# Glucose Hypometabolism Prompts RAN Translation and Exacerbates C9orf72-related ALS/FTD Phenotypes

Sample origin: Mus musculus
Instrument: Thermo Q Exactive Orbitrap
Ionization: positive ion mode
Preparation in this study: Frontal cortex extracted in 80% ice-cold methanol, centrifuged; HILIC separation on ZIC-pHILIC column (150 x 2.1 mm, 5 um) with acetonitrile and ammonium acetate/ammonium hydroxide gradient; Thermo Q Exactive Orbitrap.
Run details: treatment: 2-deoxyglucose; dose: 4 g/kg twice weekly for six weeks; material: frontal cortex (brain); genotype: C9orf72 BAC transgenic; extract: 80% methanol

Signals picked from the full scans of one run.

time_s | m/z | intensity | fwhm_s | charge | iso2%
415 | 499.139 | 4.0e4 | 7 | - | -
415 | 209.128 | 3.9e4 | 11 | - | -
415 | 105.074 | 3.8e4 | 15 | - | -
416 | 235.165 | 4.0e5 | 9 | - | -
416 | 255.144 | 2.0e5 | 16 | - | -
416 | 288.191 | 1.5e5 | 9 | - | -
416 | 408.081 | 9.6e4 | 7 | - | -
416 | 185.021 | 6.3e4 | 21 | - | -
417 | 223.057 | 1.8e5 | 37 | - | -
417 | 134.027 | 1.5e5 | 10 | - | -
417 | 166.097 | 1.4e5 | 96 | - | -
417 | 235.114 | 8.9e4 | 10 | - | -
417 | 561.154 | 8.0e4 | 6 | - | -
417 | 581.130 | 7.5e4 | 6 | - | -
417 | 172.133 | 5.1e4 | 12 | - | -
417 | 147.080 | 4.8e4 | 5 | - | -
417 | 154.072 | 4.5e4 | 7 | - | -
417 | 120.065 | 4.5e4 | 11 | - | -
417 | 109.076 | 4.4e4 | 6 | - | -
418 | 258.130 | 2.5e5 | 10 | - | -
418 | 137.040 | 2.0e5 | 14 | - | -
418 | 242.099 | 1.7e5 | 8 | - | -
418 | 177.136 | 9.6e4 | 9 | - | -
418 | 208.074 | 6.8e4 | 11 | - | -
418 | 126.091 | 6.5e4 | 6 | - | -
418 | 182.048 | 6.0e4 | 6 | - | -
418 | 162.149 | 4.8e4 | 12 | - | -
418 | 193.143 | 3.0e4 | 11 | - | -
420 | 119.083 | 4.2e5 | 10 | - | -
420 | 218.138 | 2.2e5 | 10 | - | -
420 | 167.048 | 1.0e5 | 17 | - | -
420 | 307.121 | 8.4e4 | 22 | - | -
420 | 408.148 | 7.7e4 | 6 | - | -
420 | 119.035 | 6.4e4 | 6 | - | -
420 | 445.115 | 5.5e4 | 5 | - | -
420 | 684.201 | 5.4e4 | 10 | - | -
420 | 499.119 | 5.3e4 | 10 | - | -
420 | 206.991 | 5.1e4 | 21 | - | -
420 | 157.133 | 3.1e4 | 13 | - | -
421 | 138.043 | 4.4e5 | 12 | - | -
421 | 156.042 | 9.8e4 | 7 | - | -
421 | 202.107 | 9.3e4 | 10 | - | -
421 | 198.167 | 6.6e4 | 18 | - | -
421 | 374.163 | 3.2e4 | 8 | - | -
421 | 171.076 | 3.2e4 | 5 | - | -
421 | 160.061 | 3.1e4 | 6 | - | -
422 | 272.132 | 2.4e5 | 8 | - | -
422 | 270.084 | 2.2e5 | 13 | - | -
422 | 179.063 | 7.0e4 | 12 | - | -
422 | 480.174 | 6.8e4 | 13 | - | -
422 | 234.155 | 6.5e4 | 8 | - | -
422 | 175.071 | 6.2e4 | 12 | - | -
422 | 122.547 | 5.2e4 | 7 | - | -
422 | 274.143 | 3.5e4 | 12 | - | -
423 | 73.039 | 3.2e5 | 6 | - | -
423 | 91.063 | 1.3e5 | 6 | - | -
423 | 283.128 | 5.5e4 | 5 | - | -
423 | 129.102 | 4.5e4 | 8 | - | -
423 | 135.055 | 3.2e4 | 23 | - | -
424 | 245.149 | 2.1e5 | 13 | - | -
424 | 575.123 | 1.9e5 | 12 | 1 | -
424 | 622.173 | 1.4e5 | 10 | 2 | -
424 | 486.157 | 1.3e5 | 11 | - | -
424 | 166.107 | 1.2e5 | 14 | - | -
424 | 502.156 | 9.5e4 | 11 | - | -
424 | 123.091 | 7.9e4 | 11 | - | -
424 | 567.135 | 7.7e4 | 8 | - | -
424 | 320.206 | 7.3e4 | 8 | - | -
424 | 390.128 | 6.4e4 | 10 | - | -
424 | 311.126 | 6.0e4 | 11 | - | -
424 | 346.104 | 5.9e4 | 6 | - | -
424 | 304.174 | 3.5e4 | 19 | - | -
425 | 556.141 | 1.1e5 | 6 | - | -
425 | 192.128 | 9.5e4 | 10 | - | -
427 | 133.105 | 3.7e5 | 17 | - | -
427 | 488.133 | 2.9e5 | 8 | 2 | -
427 | 155.044 | 2.4e5 | 26 | - | -
427 | 215.062 | 1.4e5 | 19 | - | -
427 | 174.123 | 1.4e5 | 12 | - | -
427 | 554.165 | 1.3e5 | 8 | 2 | -
427 | 90.069 | 1.3e5 | 7 | - | -
427 | 459.636 | 9.3e4 | 7 | - | -
427 | 391.629 | 7.0e4 | 6 | - | -
427 | 690.682 | 6.3e4 | 7 | - | -
428 | 172.031 | 5.0e5 | 17 | - | -
428 | 354.093 | 4.8e5 | 8 | 2 | -
428 | 155.042 | 3.8e5 | 12 | - | -
428 | 344.159 | 2.2e5 | 16 | - | -
428 | 344.129 | 2.1e5 | 9 | 2 | -
428 | 412.136 | 1.8e5 | 11 | 2 | -
428 | 155.066 | 1.6e5 | 22 | - | -
428 | 155.068 | 1.6e5 | 17 | - | -
428 | 352.619 | 1.4e5 | 9 | - | -
428 | 155.033 | 1.2e5 | 5 | - | -
429 | 288.114 | 4.6e5 | 18 | - | -
429 | 266.133 | 3.3e5 | 8 | - | -
429 | 268.112 | 2.6e5 | 13 | - | -
429 | 91.063 | 2.5e5 | 12 | - | -
429 | 325.596 | 2.1e5 | 7 | - | -
429 | 144.557 | 1.7e5 | 12 | - | -
